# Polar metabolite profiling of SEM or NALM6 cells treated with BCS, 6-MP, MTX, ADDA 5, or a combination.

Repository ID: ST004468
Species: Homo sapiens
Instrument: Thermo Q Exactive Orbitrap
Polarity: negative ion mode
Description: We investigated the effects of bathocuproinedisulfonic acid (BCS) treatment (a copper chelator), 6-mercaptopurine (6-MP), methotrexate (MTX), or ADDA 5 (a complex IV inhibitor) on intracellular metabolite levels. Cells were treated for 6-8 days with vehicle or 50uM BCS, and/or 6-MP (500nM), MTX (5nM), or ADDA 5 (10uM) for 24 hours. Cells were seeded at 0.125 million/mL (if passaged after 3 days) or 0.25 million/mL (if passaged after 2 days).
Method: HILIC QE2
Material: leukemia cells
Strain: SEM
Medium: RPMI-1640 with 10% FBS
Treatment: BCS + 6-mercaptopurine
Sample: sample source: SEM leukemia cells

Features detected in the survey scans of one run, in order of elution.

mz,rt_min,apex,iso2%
405.029,7.44,4.8e5,-
406.992,7.44,3.1e5,-
111.021,7.44,1.7e5,-
83.014,7.47,6.8e5,-
319.987,7.47,6.2e5,-
126.907,7.47,4.9e5,-
106.997,7.47,4.2e5,-
485.078,7.47,2.7e5,-
133.016,7.47,2.6e5,-
87.009,7.49,1.5e6,-
163.026,7.49,1.2e6,-
94.981,7.49,1.1e6,-
103.004,7.49,5.3e5,-
105.016,7.49,2.5e5,-
148.035,7.49,2.2e5,-
72.993,7.49,2.0e5,-
321.985,7.51,1.9e5,-
276.988,7.52,2.5e6,-
110.992,7.52,2.1e6,-
260.993,7.52,1.8e6,-
790.941,7.52,1.7e6,-
273.977,7.52,1.7e6,-
245.972,7.52,1.6e6,-
275.980,7.52,1.5e6,-
303.975,7.52,1.4e6,-
275.013,7.52,1.4e6,-
586.993,7.52,1.2e6,13
228.997,7.52,1.2e6,-
228.013,7.52,1.0e6,94
243.051,7.52,1.0e6,-
278.013,7.52,9.9e5,-
245.039,7.52,9.7e5,-
232.974,7.52,8.4e5,-
123.016,7.52,8.2e5,-
121.001,7.52,7.7e5,-
233.982,7.52,7.0e5,-
426.938,7.52,6.6e5,15
321.001,7.52,6.0e5,-
227.005,7.52,5.3e5,-
242.982,7.52,5.0e5,-
241.021,7.52,5.0e5,-
336.020,7.52,4.9e5,-
410.960,7.52,3.5e5,-
164.990,7.52,2.9e5,-
342.095,7.52,2.8e5,-
244.974,7.52,2.7e5,-
395.172,7.52,2.6e5,-
287.058,7.52,2.6e5,-
230.982,7.52,2.5e5,-
398.956,7.52,2.4e5,-
245.016,7.52,2.1e5,-
278.984,7.52,1.9e5,-
114.021,7.52,1.7e5,-
397.042,7.53,1.1e6,-
382.966,7.53,4.9e5,-
493.065,7.53,3.8e5,-
462.078,7.53,3.1e5,-
405.048,7.53,1.6e5,-
350.976,7.54,2.1e6,-
180.068,7.56,2.4e6,-
304.036,7.56,2.0e6,-
461.075,7.56,1.9e6,-
293.052,7.56,1.3e6,-
275.041,7.56,1.2e6,-
243.051,7.56,1.0e6,-
283.264,7.56,7.8e5,-
431.095,7.56,7.8e5,-
215.020,7.56,5.7e5,-
460.078,7.56,5.4e5,-
303.036,7.56,5.1e5,-
531.116,7.56,4.6e5,-
453.089,7.56,4.0e5,-
304.068,7.56,3.9e5,-
487.095,7.56,3.6e5,-
479.085,7.56,3.5e5,-
115.078,7.56,2.3e5,-
389.074,7.56,2.2e5,-
226.019,7.56,1.7e5,-
375.075,7.58,2.5e6,2
476.086,7.58,4.7e5,-
153.021,7.59,1.4e6,-
233.048,7.59,6.7e5,-
374.078,7.59,6.0e5,-
125.026,7.59,3.5e5,-
166.055,7.59,2.1e5,-
260.992,7.61,1.8e6,-
320.043,7.61,1.1e6,-
253.003,7.61,2.6e5,-
109.042,7.64,7.1e5,-
154.986,7.64,2.9e5,-
125.037,7.64,2.7e5,-
134.037,7.64,2.3e5,-
303.975,7.68,1.0e6,-
273.976,7.68,9.8e5,-
275.979,7.68,8.8e5,-
322.059,7.68,1.7e5,-
87.009,7.69,2.1e6,-
383.047,7.69,1.5e6,-
220.036,7.69,7.3e5,-
398.058,7.69,3.4e5,-
401.058,7.69,3.0e5,-
395.167,7.71,1.9e5,-
276.988,7.73,2.2e6,11
586.993,7.73,1.7e6,10
426.938,7.73,6.8e5,11
625.951,7.73,5.9e5,-
394.757,7.73,3.3e5,-
410.960,7.73,2.8e5,-
135.988,7.74,2.1e5,-
181.993,7.76,2.7e6,-
273.976,7.76,2.5e6,-
275.979,7.76,2.5e6,-
274.000,7.76,2.0e6,-
303.975,7.76,1.8e6,8
232.974,7.76,1.2e6,-
200.018,7.76,1.0e6,-
228.013,7.76,1.0e6,-
261.981,7.76,8.8e5,-
227.005,7.76,8.7e5,-
154.986,7.76,7.9e5,-
205.987,7.76,7.4e5,-
193.009,7.76,7.2e5,-
242.982,7.76,7.1e5,-
109.042,7.76,7.0e5,-
171.989,7.76,6.6e5,-
107.992,7.76,6.2e5,-
233.982,7.76,6.1e5,-
168.985,7.76,5.3e5,-
277.944,7.76,4.7e5,-
124.995,7.76,4.4e5,-
213.992,7.76,4.0e5,-
151.982,7.76,3.7e5,-
321.001,7.76,3.6e5,-
185.970,7.76,3.4e5,-
230.982,7.76,3.2e5,-
241.021,7.76,3.2e5,-
380.986,7.76,3.0e5,-
164.990,7.76,2.9e5,-
245.982,7.76,2.9e5,-
98.743,7.76,2.3e5,-
256.974,7.76,2.1e5,-
321.985,7.76,1.9e5,-
398.956,7.76,1.9e5,-
391.033,7.79,2.0e6,-
276.988,7.79,1.7e6,-
383.047,7.79,9.8e5,-
167.006,7.79,9.1e5,-
305.052,7.79,8.4e5,-
245.972,7.79,6.8e5,-
323.043,7.79,6.5e5,-
505.065,7.79,6.1e5,-
304.048,7.79,5.9e5,-
390.037,7.79,5.5e5,-
231.052,7.79,5.5e5,-
419.065,7.79,5.3e5,-
431.095,7.79,5.3e5,-
234.062,7.79,5.0e5,-
294.083,7.79,4.9e5,-
381.079,7.79,4.7e5,-
324.066,7.79,4.6e5,-
286.057,7.79,3.8e5,-
479.085,7.79,3.7e5,-
407.064,7.79,3.6e5,-
416.947,7.79,3.6e5,-
398.058,7.79,3.5e5,-
330.047,7.79,3.4e5,-
263.066,7.79,3.0e5,-
575.107,7.79,2.9e5,-
272.089,7.79,2.7e5,-
248.078,7.79,2.7e5,-
375.058,7.79,2.6e5,-
460.078,7.79,2.5e5,-
398.967,7.79,2.0e5,-
549.987,7.79,1.9e5,-
425.058,7.79,1.8e5,-
303.052,7.79,1.8e5,-
332.063,7.79,1.8e5,-
257.031,7.81,2.2e6,-
201.041,7.81,1.4e6,-
233.031,7.81,1.2e6,-
119.036,7.81,7.5e5,-
172.026,7.81,5.7e5,-
213.982,7.81,4.5e5,-
83.014,7.81,4.3e5,-
125.026,7.81,4.2e5,-
100.040,7.81,3.7e5,-
401.058,7.81,3.4e5,-
523.075,7.81,3.4e5,-
126.021,7.81,2.6e5,-
245.031,7.81,2.5e5,-
322.047,7.81,2.2e5,-
249.043,7.81,2.1e5,-
193.025,7.81,2.0e5,-
142.016,7.81,2.0e5,-
224.003,7.81,1.9e5,-
404.046,7.81,1.9e5,-
170.047,7.81,1.9e5,-
225.041,7.81,1.9e5,-
153.032,7.81,1.9e5,-
474.087,7.81,1.8e5,-
